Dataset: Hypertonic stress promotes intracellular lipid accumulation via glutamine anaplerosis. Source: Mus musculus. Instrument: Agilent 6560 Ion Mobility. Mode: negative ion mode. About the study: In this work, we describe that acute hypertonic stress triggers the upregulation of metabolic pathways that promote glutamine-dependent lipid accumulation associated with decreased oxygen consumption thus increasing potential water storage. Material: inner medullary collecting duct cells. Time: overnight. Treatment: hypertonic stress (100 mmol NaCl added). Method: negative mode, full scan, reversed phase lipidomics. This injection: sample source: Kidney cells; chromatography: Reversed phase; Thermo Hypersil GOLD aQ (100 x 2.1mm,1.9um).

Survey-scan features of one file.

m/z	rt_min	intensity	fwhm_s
315.196	1.41	2.0e4	9
295.155	1.41	1.0e4	13
204.991	1.41	9.7e3	33
286.998	1.41	9.2e3	18
270.207	1.41	9.0e3	8
359.001	1.41	7.9e3	26
209.154	1.43	1.2e4	10
193.087	1.43	1.0e4	8
355.015	1.43	9.1e3	34
307.003	1.44	8.3e3	31
273.012	1.44	8.3e3	21
401.009	1.44	8.3e3	23
315.138	1.46	1.6e4	8
259.001	1.46	1.1e4	34
351.217	1.46	9.3e3	14
209.004	1.46	8.1e3	38
243.161	1.46	7.9e3	13
309.000	1.48	1.0e4	34
223.023	1.48	7.9e3	17
220.146	1.49	1.2e4	8
241.008	1.49	9.6e3	36
207.139	1.49	9.5e3	8
435.012	1.49	7.7e3	24
226.996	1.51	1.0e4	35
361.163	1.51	9.6e3	8
587.358	1.51	9.0e3	6
225.000	1.52	8.6e3	37
239.129	1.54	1.9e4	10
319.002	1.56	9.0e3	25
176.998	1.57	9.1e3	34
276.996	1.57	7.8e3	31
194.990	1.61	9.1e3	38
478.301	1.72	9.9e3	18
279.196	1.79	9.8e3	14
130.966	1.87	1.5e4	40
146.965	1.89	1.4e4	130
174.956	2.02	1.4e4	44
180.974	2.14	8.8e3	42
180.989	2.75	9.0e3	79
421.187	2.89	7.8e3	77
279.196	2.95	8.3e3	37
323.012	2.97	1.1e4	18
204.990	2.98	1.2e4	66
478.302	3.00	1.2e4	27
244.996	3.00	7.9e3	24
273.008	3.02	8.9e3	28
254.987	3.05	8.3e3	19
280.998	3.12	9.7e3	57
192.990	3.12	8.8e3	71
266.988	3.12	8.6e3	13
413.014	3.12	8.1e3	21
303.002	3.15	7.8e3	5
359.000	3.17	1.1e4	54
242.990	3.17	1.1e4	60
387.018	3.17	1.0e4	19
264.991	3.17	8.6e3	16
339.005	3.18	1.2e4	54
276.995	3.18	1.0e4	132
333.008	3.18	9.1e3	62
299.000	3.20	1.1e4	46
522.328	3.20	1.0e4	18
304.996	3.20	9.6e3	7
305.020	3.20	8.5e3	15
262.999	3.20	7.9e3	9
269.001	3.22	1.0e4	65
313.004	3.22	9.0e3	42
273.015	3.22	8.1e3	14
349.005	3.23	1.0e4	52
274.997	3.23	9.7e3	58
445.015	3.25	9.5e3	21
427.013	3.25	8.9e3	28
541.027	3.25	7.8e3	15
487.018	3.28	1.4e4	45
351.006	3.28	1.2e4	58
236.997	3.28	1.0e4	66
264.994	3.28	1.0e4	33
335.003	3.28	9.8e3	29
345.006	3.28	9.2e3	54
229.144	3.28	8.5e3	31
244.998	3.28	8.0e3	8
324.998	3.30	1.1e4	47
501.019	3.30	1.1e4	48
331.003	3.30	1.0e4	56
329.004	3.30	9.1e3	52
283.002	3.30	8.8e3	30
357.001	3.32	1.4e4	54
363.007	3.32	1.1e4	52
247.000	3.32	9.2e3	56
262.994	3.32	7.8e3	13
457.015	3.32	7.7e3	23
417.011	3.33	1.0e4	56
315.004	3.33	9.1e3	36
505.015	3.35	1.3e4	42
551.024	3.35	1.1e4	43
441.009	3.35	1.1e4	46
385.010	3.35	9.9e3	53
347.003	3.35	9.4e3	36
284.999	3.35	9.3e3	61
455.014	3.37	1.5e4	45
355.013	3.37	1.4e4	63
483.015	3.37	1.2e4	46
519.021	3.37	1.2e4	44
286.998	3.37	1.2e4	32
301.003	3.37	1.0e4	60
541.022	3.37	1.0e4	39
308.999	3.38	1.4e4	84
465.015	3.38	1.2e4	52
411.010	3.38	9.2e3	48
409.006	3.38	8.7e3	54
327.001	3.38	8.5e3	35
433.012	3.40	1.4e4	49
391.004	3.40	1.4e4	54
319.001	3.40	1.3e4	59
367.008	3.40	1.1e4	37
389.007	3.40	1.1e4	51
399.010	3.40	1.1e4	48
381.006	3.40	1.0e4	28
379.007	3.40	1.0e4	48
485.015	3.40	9.9e3	45
387.011	3.40	9.4e3	15
297.000	3.40	9.3e3	50
230.988	3.40	8.7e3	60
557.026	3.40	8.2e3	33
437.016	3.42	1.3e4	53
473.012	3.42	1.1e4	47
403.010	3.42	1.0e4	49
613.026	3.42	1.0e4	44
503.017	3.42	1.0e4	39
669.035	3.42	9.1e3	18
579.025	3.43	1.2e4	40
629.029	3.43	1.2e4	37
447.017	3.43	1.1e4	51
415.013	3.43	1.1e4	53
337.001	3.43	1.1e4	22
533.021	3.43	1.1e4	46
377.006	3.43	1.0e4	44
623.030	3.43	1.0e4	45
523.016	3.43	9.8e3	30
525.022	3.43	8.8e3	15
241.008	3.43	8.7e3	48
401.008	3.45	1.4e4	49
597.026	3.45	1.3e4	39
243.160	3.45	1.3e4	16
453.013	3.45	1.2e4	43
445.012	3.45	1.1e4	31
407.007	3.45	1.0e4	50
397.012	3.45	1.0e4	33
463.016	3.45	1.0e4	47
429.012	3.45	9.9e3	44
479.020	3.45	9.5e3	42
459.015	3.45	9.2e3	49
649.030	3.45	9.0e3	40
457.012	3.45	8.8e3	30
707.038	3.45	8.8e3	44
241.005	3.45	8.0e3	13
369.003	3.47	1.2e4	55
569.023	3.47	1.2e4	40
375.002	3.47	1.2e4	46
535.019	3.47	1.1e4	36
421.011	3.47	1.1e4	49
679.033	3.47	1.1e4	38
395.008	3.47	1.1e4	47
593.028	3.47	1.0e4	41
683.034	3.47	9.9e3	37
321.007	3.47	9.3e3	58
619.027	3.48	1.2e4	37
471.013	3.48	1.1e4	40
413.010	3.48	1.1e4	48
693.036	3.48	1.1e4	38
521.019	3.48	9.8e3	40
477.017	3.48	9.8e3	47
665.033	3.48	9.8e3	42
343.004	3.48	9.6e3	54
571.023	3.48	8.9e3	35
303.000	3.48	8.7e3	21
729.038	3.48	8.5e3	38
785.046	3.48	7.8e3	43
555.020	3.50	1.1e4	44
492.317	3.50	1.1e4	13
527.020	3.50	1.1e4	44
725.038	3.50	1.0e4	33
431.010	3.50	1.0e4	28
697.036	3.50	1.0e4	32
647.031	3.50	9.9e3	42
615.028	3.50	9.9e3	41
353.006	3.50	9.2e3	25
365.011	3.50	9.2e3	56
553.022	3.50	9.1e3	40
637.028	3.50	8.8e3	33
751.041	3.50	8.8e3	41
807.046	3.50	7.7e3	44
583.027	3.52	1.2e4	27
633.030	3.52	1.1e4	34
489.015	3.52	1.1e4	44
545.021	3.52	1.1e4	46
591.027	3.52	9.9e3	42
641.032	3.52	9.8e3	42
659.032	3.52	9.3e3	41
443.014	3.52	8.7e3	52
787.043	3.52	8.5e3	36
272.997	3.52	8.3e3	9
587.024	3.53	1.1e4	34
543.024	3.53	1.1e4	44
661.033	3.53	1.1e4	37
481.016	3.53	1.1e4	50
317.003	3.53	1.1e4	55
371.008	3.53	1.0e4	55
511.021	3.53	1.0e4	46
419.012	3.53	9.9e3	49
397.009	3.53	9.9e3	21
439.010	3.53	9.9e3	45
701.036	3.53	9.6e3	37
491.016	3.53	9.5e3	48
639.033	3.53	9.0e3	42
743.038	3.53	9.0e3	39
755.041	3.53	8.7e3	40
563.023	3.55	1.1e4	43
655.034	3.55	9.9e3	43
573.022	3.55	9.8e3	24
577.025	3.55	9.5e3	48
575.026	3.55	9.2e3	44
687.035	3.55	9.0e3	40
435.011	3.57	1.0e4	50
517.018	3.57	1.0e4	42
393.007	3.57	9.6e3	38
673.035	3.57	9.6e3	40
789.043	3.57	8.8e3	41
811.045	3.57	7.8e3	41
871.051	3.57	7.7e3	39
547.023	3.58	1.2e4	43
611.029	3.58	1.1e4	43
495.017	3.58	1.1e4	47
733.039	3.58	9.6e3	33
603.027	3.58	9.3e3	40
727.036	3.58	9.0e3	34
335.004	3.58	8.8e3	21
757.041	3.58	8.5e3	40
767.043	3.58	8.4e3	39
451.013	3.60	1.2e4	52
663.031	3.60	9.9e3	40
599.025	3.60	9.4e3	40
507.019	3.60	9.0e3	45
254.987	3.60	8.8e3	13
703.037	3.60	8.6e3	42
273.009	3.60	8.6e3	12
761.041	3.60	8.5e3	38
835.049	3.60	7.8e3	42
257.175	3.62	1.2e4	12
469.018	3.62	1.1e4	53
475.016	3.62	1.1e4	40
585.025	3.62	9.5e3	38
539.023	3.62	8.7e3	44
283.000	3.62	8.4e3	22
667.034	3.62	8.3e3	45
783.043	3.62	8.0e3	42
809.045	3.62	7.8e3	40
825.046	3.62	7.8e3	47
601.027	3.63	1.2e4	42
651.030	3.63	1.0e4	39
461.015	3.63	9.5e3	33
711.036	3.63	9.3e3	38
425.010	3.63	8.8e3	37
635.030	3.63	8.8e3	41
699.036	3.63	8.4e3	41
719.038	3.63	8.2e3	50
621.030	3.63	8.0e3	45
605.027	3.65	9.4e3	44
493.019	3.65	9.4e3	45
387.012	3.65	9.0e3	15
793.045	3.65	8.0e3	36
593.274	3.67	1.0e4	15
295.227	3.68	1.5e4	17
309.174	3.68	1.0e4	12
567.022	3.68	1.0e4	40
583.024	3.68	9.3e3	17
393.010	3.68	8.5e3	12
821.047	3.68	8.0e3	39
317.000	3.68	7.7e3	8
427.010	3.70	8.5e3	26
779.043	3.70	8.2e3	37
305.006	3.70	8.1e3	8
586.315	3.71	1.0e4	17
509.019	3.71	9.9e3	47
741.039	3.71	9.8e3	40
607.030	3.71	9.5e3	45
713.037	3.71	8.7e3	39
381.005	3.71	8.2e3	6
397.005	3.71	7.9e3	6
194.082	3.75	1.1e4	6
479.015	3.75	8.9e3	6
279.164	3.76	8.4e3	13
271.191	3.80	1.5e4	10
113.060	3.80	1.1e4	52
353.200	3.80	9.7e3	9
959.597	3.83	1.2e4	12
421.226	3.83	8.3e3	9
499.304	3.90	9.3e3	17
187.061	3.90	8.1e3	17
556.329	3.93	1.1e4	15
1383.000	3.93	1.0e4	11
231.087	3.93	9.9e3	19
618.385	3.93	8.4e3	13
648.398	3.93	7.7e3	15
145.050	3.95	2.2e4	14
173.045	3.95	2.1e4	16
161.046	3.95	1.9e4	14
174.956	3.95	1.2e4	21
162.983	3.95	1.0e4	62
119.035	3.95	9.4e3	9
273.015	3.95	8.6e3	22
481.258	3.96	1.9e4	16
176.998	3.96	1.2e4	23
159.066	3.96	1.1e4	17
241.008	3.96	1.0e4	71
355.016	3.96	8.7e3	30
555.275	3.98	9.8e3	12
606.385	3.98	9.6e3	14
620.400	3.98	9.1e3	14
245.103	3.98	8.8e3	16
528.274	4.00	1.4e4	17
929.649	4.00	7.8e3	19
144.992	4.01	2.0e4	26
452.277	4.01	1.5e4	12
285.207	4.03	1.5e4	12
562.316	4.03	1.3e4	12
911.596	4.05	1.2e4	16
265.148	4.05	1.1e4	11
590.389	4.06	7.7e3	22
985.612	4.10	2.0e4	16
321.243	4.10	1.2e4	21
786.519	4.11	2.3e4	12
1049.664	4.11	1.0e4	8
297.153	4.11	1.0e4	11
578.354	4.15	1.2e4	11
552.309	4.15	9.8e3	11
295.228	4.20	2.4e4	14
566.313	4.20	8.0e3	14
297.243	4.21	1.9e4	20
451.015	4.21	7.8e3	29
389.256	4.23	2.5e4	10
1017.594	4.23	8.1e3	10
507.276	4.25	1.5e4	10
616.328	4.26	1.3e4	13
1025.563	4.26	1.1e4	12
993.594	4.26	1.1e4	14
317.212	4.26	8.6e3	11
528.306	4.31	2.3e4	23
299.222	4.31	1.2e4	14
347.259	4.36	1.3e4	13
961.613	4.39	1.7e4	22
438.299	4.39	9.0e3	8
284.223	4.39	8.9e3	8
1001.562	4.41	2.2e4	10
568.266	4.41	1.8e4	17
514.338	4.43	1.3e4	11
415.271	4.43	1.0e4	13
323.259	4.43	8.2e3	20
409.237	4.44	1.3e4	11
301.005	4.44	8.8e3	74
466.294	4.46	8.8e3	11
504.310	4.48	1.4e4	25
337.205	4.54	1.0e4	10
410.267	4.54	8.3e3	12
286.998	4.56	8.9e3	22
488.279	4.58	1.3e4	17
242.988	4.58	8.8e3	40
269.212	4.59	9.8e3	24
351.009	4.59	9.5e3	11
488.322	4.61	1.8e4	10
559.375	4.63	9.1e3	10
331.004	4.63	8.2e3	56
534.327	4.64	9.5e3	11
369.004	4.64	8.4e3	38
313.238	4.66	8.5e3	25
333.008	4.66	7.7e3	25
379.008	4.66	7.7e3	34
492.353	4.68	8.3e3	9
469.020	4.68	8.1e3	53
264.995	4.69	8.1e3	9
436.283	4.69	8.0e3	17
433.013	4.71	8.1e3	52
307.195	4.71	8.0e3	10
353.007	4.71	7.7e3	104
273.011	4.73	8.4e3	17
464.279	4.74	1.3e4	13
650.403	4.78	1.2e4	10
146.966	4.78	8.0e3	32
417.211	4.79	1.9e4	20
355.013	4.79	1.1e4	60
333.010	4.79	7.7e3	51
351.007	4.81	1.0e4	23
550.350	4.86	8.3e3	22
242.988	4.89	7.7e3	31
488.359	4.91	7.7e3	11
512.336	4.94	2.0e4	10
997.624	4.98	1.0e4	11
557.321	4.99	1.5e4	11
608.318	5.01	1.8e4	10
530.319	5.03	1.5e4	14
327.253	5.04	8.0e3	21
